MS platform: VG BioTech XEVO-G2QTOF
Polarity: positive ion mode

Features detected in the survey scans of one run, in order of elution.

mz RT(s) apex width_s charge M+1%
143.956 4 3.7e2 2 - -
187.957 5 1.6e2 2 - -
184.988 5 2.3e2 2 - -
208.945 5 1.2e2 2 - -
184.984 7 3.1e2 3 - -
149.936 7 1.2e2 2 - -
146.938 9 1.8e2 2 - -
163.937 10 4.0e2 3 - -
159.970 10 2.8e2 4 - -
139.963 12 2.9e2 5 - -
154.969 12 1.3e2 2 - -
169.978 13 1.3e2 9 - -
143.960 14 3.4e2 5 - -
182.963 14 1.7e2 2 - -
159.972 14 2.4e2 2 - -
171.992 14 2.3e2 5 - -
96.960 15 1.7e2 3 - -
159.965 15 3.8e2 7 - -
145.933 15 2.1e2 5 - -
186.978 15 1.5e2 2 - -
184.984 15 2.7e2 4 - -
102.013 15 1.6e2 3 - -
114.970 17 1.4e2 2 - -
186.985 17 1.4e2 2 - -
130.007 18 3.2e2 5 - -
169.975 18 1.6e2 2 - -
118.941 18 3.2e2 5 - -
142.956 18 1.6e2 4 - -
118.944 19 2.6e2 4 - -
159.971 19 2.4e2 4 - -
156.963 19 1.8e2 5 - -
102.012 21 1.8e2 3 - -
171.989 21 1.4e2 5 - -
146.938 21 1.4e2 6 - -
182.963 21 1.4e2 4 - -
96.960 21 1.6e2 4 - -
117.938 21 1.5e2 3 - -
186.982 21 1.3e2 4 - -
145.930 22 2.2e2 3 - -
169.978 22 2.0e2 1 - -
186.979 22 1.8e2 2 - -
156.968 22 1.7e2 1 - -
142.962 22 1.5e2 5 - -
154.968 22 1.4e2 4 - -
139.963 23 2.6e2 10 - -
130.012 23 1.5e2 2 - -
96.964 23 1.5e2 2 - -
156.965 24 2.1e2 2 - -
172.981 24 1.3e2 1 - -
182.960 25 1.6e2 2 - -
161.971 25 1.6e2 2 - -
143.958 25 3.1e2 7 - -
97.967 25 1.8e2 2 - -
182.984 26 5.4e2 20 - -
117.937 26 1.9e2 8 - -
159.968 26 3.6e2 2 - -
96.961 26 1.6e2 2 - -
130.007 27 2.3e2 6 - -
147.931 27 1.5e2 3 - -
154.990 27 1.5e2 4 - -
107.951 28 1.7e2 5 - -
186.982 28 1.5e2 2 - -
145.954 28 1.4e2 4 - -
118.942 30 2.3e2 5 - -
156.965 30 1.9e2 4 - -
223.064 30 1.4e2 3 - -
143.962 31 1.8e2 3 - -
163.939 31 3.4e2 3 1 17
158.002 32 4.2e2 11 - -
161.971 32 1.5e2 3 - -
135.945 32 5.2e2 23 - -
149.931 32 1.8e2 2 - -
161.967 32 1.4e2 5 - -
147.930 32 1.4e2 3 - -
113.960 32 2.7e2 3 - -
142.958 33 1.6e2 4 - -
96.960 33 1.6e2 6 - -
186.977 33 1.5e2 2 - -
117.934 34 2.6e2 4 - -
107.950 35 1.8e2 3 - -
163.941 35 2.5e2 3 1 17
187.956 35 1.4e2 2 - -
128.951 35 5.6e2 14 - -
169.978 35 1.7e2 3 - -
275.889 35 1.2e2 1 - -
171.993 36 2.8e2 9 - -
139.962 36 1.8e2 6 - -
143.958 37 3.7e2 11 - -
142.961 37 2.1e2 8 - -
171.997 39 1.8e2 4 - -
156.964 39 1.6e2 4 - -
163.942 40 2.6e2 3 - -
153.127 40 1.5e2 5 - -
161.971 40 1.4e2 2 - -
136.952 40 1.2e2 3 - -
97.968 40 1.6e2 3 - -
159.967 41 3.3e2 7 - -
135.947 41 2.7e2 2 - -
184.985 41 2.7e2 7 - -
145.953 41 1.8e2 2 - -
68.981 44 6.5e2 5 - -
82.013 44 6.2e2 5 - -
94.045 44 6.1e2 6 - -
242.998 44 6.0e2 6 - -
82.538 44 5.6e2 5 - -
73.531 44 5.4e2 5 - -
87.993 44 4.6e2 5 - -
66.018 44 4.6e2 5 - -
100.025 44 1.3e2 6 - -
88.990 45 6.8e2 5 - -
386.924 45 6.2e2 5 - -
316.952 45 3.2e2 5 - -
140.960 45 2.4e2 5 - -
740.867 45 1.9e2 5 - -
174.884 53 5.5e2 3 - -
181.070 53 2.9e2 4 - -
169.051 53 3.2e2 5 - -
134.081 53 2.1e2 4 - -
513.120 54 6.5e2 5 - -
144.066 54 3.4e2 6 - -
247.057 54 3.3e2 5 - -
490.181 56 6.8e2 7 - -
139.038 56 5.4e2 6 - -
99.044 56 4.2e2 7 - -
87.043 56 4.0e2 5 - -
147.065 56 3.3e2 8 - -
135.065 56 2.2e2 8 - -
462.184 56 2.1e2 7 - -
225.015 56 2.0e2 7 - -
224.113 57 7.0e2 3 - -
261.037 57 6.4e2 8 - -
163.060 57 6.3e2 7 - -
496.199 57 6.3e2 3 - -
157.049 57 5.9e2 6 - -
343.123 57 5.9e2 4 - -
111.044 57 5.6e2 6 - -
115.038 57 5.3e2 7 - -
70.065 57 5.2e2 3 - -
129.055 57 5.2e2 6 - -
367.100 57 4.5e2 5 - -
109.027 57 4.4e2 8 - -
69.034 57 4.1e2 6 - -
295.102 57 3.8e2 5 - -
476.155 57 3.2e2 4 - -
215.132 57 3.1e2 4 - -
98.984 57 3.1e2 6 - -
95.049 57 3.0e2 3 - -
141.017 57 2.5e2 3 - -
147.072 57 2.3e2 7 - -
546.201 57 2.3e2 4 - -
165.073 57 1.9e2 7 - -
133.049 57 1.9e2 7 - -
184.059 57 1.9e2 8 - -
83.048 57 1.5e2 6 - -
350.144 57 1.4e2 5 - -
275.992 58 6.6e2 5 - -
174.113 58 6.6e2 7 - -
226.069 58 5.2e2 8 - -
396.153 58 4.3e2 4 - -
631.152 58 4.3e2 5 - -
576.103 58 3.7e2 5 - -
294.004 58 3.7e2 6 - -
174.077 58 3.7e2 7 - -
166.072 58 3.2e2 4 - -
117.053 58 2.9e2 8 - -
222.094 58 2.8e2 7 - -
84.039 58 2.4e2 9 - -
414.040 58 2.4e2 5 - -
308.131 58 2.4e2 7 - -
114.054 58 2.3e2 3 - -
171.027 58 2.1e2 7 - -
230.139 58 2.1e2 6 - -
220.118 58 1.9e2 5 - -
397.037 58 1.5e2 8 - -
352.136 59 5.1e2 4 - -
160.105 59 4.1e2 5 - -
277.032 59 3.7e2 8 - -
143.033 59 3.0e2 10 - -
558.095 59 2.2e2 5 - -
593.190 59 1.9e2 4 - -
258.097 59 1.9e2 7 - -
182.078 59 1.8e2 5 - -
402.079 59 1.6e2 5 - -
352.149 59 1.5e2 6 - -
517.005 60 5.4e2 8 - -
463.069 60 2.9e2 5 - -
495.008 60 2.9e2 5 - -
352.070 60 2.7e2 3 - -
202.142 60 2.1e2 5 - -
396.038 61 4.8e2 12 - -
300.049 61 2.8e2 8 - -
139.040 61 2.4e2 4 - -
361.053 61 4.8e2 8 - -
517.017 61 1.8e2 3 - -
353.073 61 1.8e2 3 - -
216.968 61 1.7e2 8 - -
234.100 61 1.7e2 4 - -
161.045 61 1.6e2 8 - -
133.051 61 1.6e2 6 - -
352.164 61 1.5e2 7 - -
